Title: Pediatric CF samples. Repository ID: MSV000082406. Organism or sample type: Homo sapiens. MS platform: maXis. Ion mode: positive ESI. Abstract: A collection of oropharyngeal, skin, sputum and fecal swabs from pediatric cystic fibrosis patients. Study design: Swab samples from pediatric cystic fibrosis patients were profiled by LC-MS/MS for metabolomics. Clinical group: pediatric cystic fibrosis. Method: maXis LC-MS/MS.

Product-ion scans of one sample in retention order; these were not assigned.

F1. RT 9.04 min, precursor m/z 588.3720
• (113.0571,17)
• (149.0570,9)
• (190.9992,20)
• (209.0049,49)
• (236.9996,100)
• (255.0113,99)
• (256.0162,14)
• (261.1013,12)
• (311.0734,31)
• (585.4692,9)

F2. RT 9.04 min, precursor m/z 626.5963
• (306.2750,6)
• (308.2918,7)
• (319.3080,21)
• (321.3224,17)
• (325.1961,8)
• (623.3334,9)
• (623.4186,6)
• (623.4798,8)
• (624.3342,9)
• (626.5967,100)

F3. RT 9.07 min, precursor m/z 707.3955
• (133.0800,10)
• (184.0689,45)
• (337.0963,8)
• (365.1356,100)
• (366.1376,22)
• (528.4313,8)
• (651.3322,10)
• (705.3781,51)
• (705.5118,9)
• (707.3951,95)

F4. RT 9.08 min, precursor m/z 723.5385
• (117.0867,33)
• (175.1297,53)
• (233.1724,60)
• (291.2142,22)
• (337.1025,36)
• (365.1300,24)
• (366.1338,13)
• (407.2919,19)
• (447.2864,18)
• (721.3746,100)

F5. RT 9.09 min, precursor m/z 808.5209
• (184.0704,100)
• (337.1039,32)
• (365.1335,45)
• (493.3217,21)
• (551.3795,22)
• (789.5527,48)
• (804.5533,19)
• (805.5662,31)
• (806.5524,25)
• (808.5219,61)

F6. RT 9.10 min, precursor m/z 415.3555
• (95.0799,3)
• (123.0762,10)
• (151.0715,100)
• (152.0753,9)
• (165.0866,4)
• (176.0785,5)
• (177.0875,11)
• (191.1034,32)
• (192.1072,5)
• (205.1190,4)

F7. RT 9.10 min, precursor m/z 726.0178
• (117.0881,65)
• (175.1309,86)
• (186.1181,38)
• (233.1726,100)
• (291.2200,35)
• (365.1380,31)
• (389.2525,42)
• (407.2961,31)
• (425.3150,30)
• (723.4773,64)

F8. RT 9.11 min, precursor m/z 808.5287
• (177.1090,31)
• (184.0697,100)
• (185.0735,33)
• (283.2578,31)
• (595.3417,35)
• (789.5523,83)
• (804.5486,61)
• (805.5490,65)
• (806.5737,47)
• (808.5187,61)

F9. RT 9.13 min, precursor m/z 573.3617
• (165.0164,7)
• (171.0255,12)
• (183.0269,17)
• (211.0210,22)
• (239.0145,14)
• (257.0272,100)
• (258.0301,9)
• (337.1015,11)
• (365.1349,8)
• (573.3627,8)

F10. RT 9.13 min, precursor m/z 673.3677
• (149.0573,6)
• (163.0778,4)
• (277.0629,5)
• (339.0678,4)
• (407.2003,46)
• (408.2076,14)
• (543.2362,5)
• (617.3040,11)
• (671.4349,5)
• (673.3675,100)

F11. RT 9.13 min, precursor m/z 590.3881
• (165.0131,5)
• (167.0289,3)
• (183.0252,6)
• (211.0194,12)
• (239.0150,14)
• (257.0265,100)
• (258.0295,9)
• (275.0398,3)
• (313.0879,5)

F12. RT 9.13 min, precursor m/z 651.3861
• (207.0025,9)
• (232.9823,6)
• (250.9908,9)
• (278.9866,50)
• (279.9893,7)
• (297.0017,8)
• (335.0470,8)
• (337.1025,100)
• (338.1063,18)
• (353.0558,6)
